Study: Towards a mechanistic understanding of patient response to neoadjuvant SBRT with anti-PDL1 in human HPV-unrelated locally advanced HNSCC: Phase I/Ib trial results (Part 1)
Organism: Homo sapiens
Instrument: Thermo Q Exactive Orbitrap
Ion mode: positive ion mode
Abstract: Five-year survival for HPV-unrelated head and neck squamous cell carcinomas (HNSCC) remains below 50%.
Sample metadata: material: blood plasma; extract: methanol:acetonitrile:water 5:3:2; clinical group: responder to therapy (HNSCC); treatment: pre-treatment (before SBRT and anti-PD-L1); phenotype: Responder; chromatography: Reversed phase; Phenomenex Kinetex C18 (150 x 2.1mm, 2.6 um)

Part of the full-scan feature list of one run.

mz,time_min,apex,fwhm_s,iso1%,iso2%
193.062,0.56,1.5e5,2,-,-
325.019,0.56,1.4e5,2,-,-
177.051,0.56,1.4e5,1,-,-
161.014,0.56,1.1e5,1,-,-
159.014,0.56,1.0e5,1,-,-
92.043,0.56,7.5e4,1,-,-
71.530,0.57,2.5e5,2,-,-
166.065,0.57,2.3e5,2,-,-
114.559,0.57,2.1e5,3,-,-
165.051,0.57,1.8e5,2,-,-
218.984,0.57,1.7e5,2,-,-
170.041,0.57,1.7e5,2,-,-
65.012,0.57,1.2e5,2,-,-
155.013,0.57,2.2e5,2,-,-
177.007,0.57,2.1e5,2,-,-
156.984,0.57,2.1e5,3,-,-
136.008,0.57,2.0e5,3,-,-
156.014,0.57,2.0e5,2,-,-
80.035,0.57,1.9e5,2,-,-
163.003,0.57,1.8e5,2,-,-
68.983,0.57,1.6e5,2,-,-
103.521,0.57,1.5e5,2,-,-
154.502,0.57,1.3e5,2,-,-
124.544,0.57,1.3e5,2,-,-
213.995,0.57,1.2e5,2,-,-
92.025,0.57,1.1e5,3,-,-
95.524,0.57,1.0e5,2,-,-
89.546,0.57,1.0e5,2,-,-
106.029,0.58,2.5e5,2,-,-
372.924,0.58,2.5e5,2,-,-
180.044,0.58,2.4e5,1,-,-
80.989,0.58,2.4e5,2,-,-
148.976,0.58,2.4e5,2,-,-
126.983,0.58,2.3e5,2,-,-
177.518,0.58,2.3e5,2,-,-
88.953,0.58,2.3e5,1,-,-
158.012,0.58,2.2e5,2,-,-
165.067,0.58,2.2e5,2,-,-
144.992,0.58,2.2e5,2,-,-
328.898,0.58,2.1e5,2,-,-
79.517,0.58,2.0e5,2,-,-
97.029,0.58,2.0e5,3,-,-
106.964,0.58,2.0e5,1,-,-
288.051,0.58,2.0e5,2,-,-
499.881,0.58,2.0e5,2,-,-
159.024,0.58,2.0e5,2,-,-
88.521,0.58,1.9e5,2,-,-
90.020,0.58,1.9e5,2,-,-
134.012,0.58,1.9e5,1,-,-
190.002,0.58,1.8e5,2,-,-
74.976,0.58,1.8e5,2,-,-
429.928,0.58,1.8e5,1,-,-
166.010,0.58,1.7e5,1,-,-
113.529,0.58,1.7e5,2,-,-
103.533,0.58,1.7e5,2,-,-
396.885,0.58,1.7e5,1,-,-
142.034,0.58,1.6e5,3,-,-
157.028,0.58,1.5e5,2,-,-
204.990,0.58,1.5e5,2,-,-
325.061,0.58,1.5e5,2,-,-
138.511,0.58,1.5e5,2,-,-
340.997,0.58,1.4e5,2,-,-
130.526,0.58,1.4e5,2,-,-
169.529,0.58,1.4e5,2,-,-
93.025,0.58,1.4e5,2,-,-
317.981,0.58,1.4e5,2,-,-
165.071,0.58,1.3e5,2,-,-
127.003,0.58,9.1e4,2,-,-
86.026,0.58,8.7e4,2,-,-
145.497,0.58,2.5e5,2,-,-
307.954,0.58,2.4e5,2,-,-
80.017,0.58,2.2e5,2,-,-
277.957,0.58,2.2e5,1,-,-
106.992,0.58,2.1e5,1,-,-
91.529,0.58,2.0e5,2,-,-
108.537,0.58,1.8e5,2,-,-
107.031,0.58,1.8e5,3,-,-
284.937,0.59,1.9e5,2,-,-
366.866,0.59,1.9e5,1,-,-
115.087,0.59,1.4e5,2,-,-
332.948,0.60,2.2e5,1,-,-
264.961,0.60,1.8e5,1,-,-
524.832,0.60,2.3e5,1,-,-
216.923,0.60,2.3e5,4,-,-
309.130,0.60,1.9e5,5,-,-
592.819,0.60,1.9e5,2,-,-
476.907,0.60,1.8e5,1,-,-
660.806,0.60,1.8e5,1,-,-
728.793,0.60,1.7e5,1,-,-
306.894,0.60,1.4e5,1,-,-
155.079,0.60,1.2e5,5,-,-
268.962,0.60,9.9e4,3,-,-
411.093,0.61,2.2e5,4,36,-
177.061,0.61,2.1e5,2,-,-
110.072,0.61,2.1e5,4,-,-
485.112,0.61,2.1e5,4,38,-
353.048,0.61,1.8e5,4,-,-
337.075,0.61,1.8e5,3,-,-
474.940,0.61,1.7e5,3,-,-
406.952,0.61,1.4e5,3,-,-
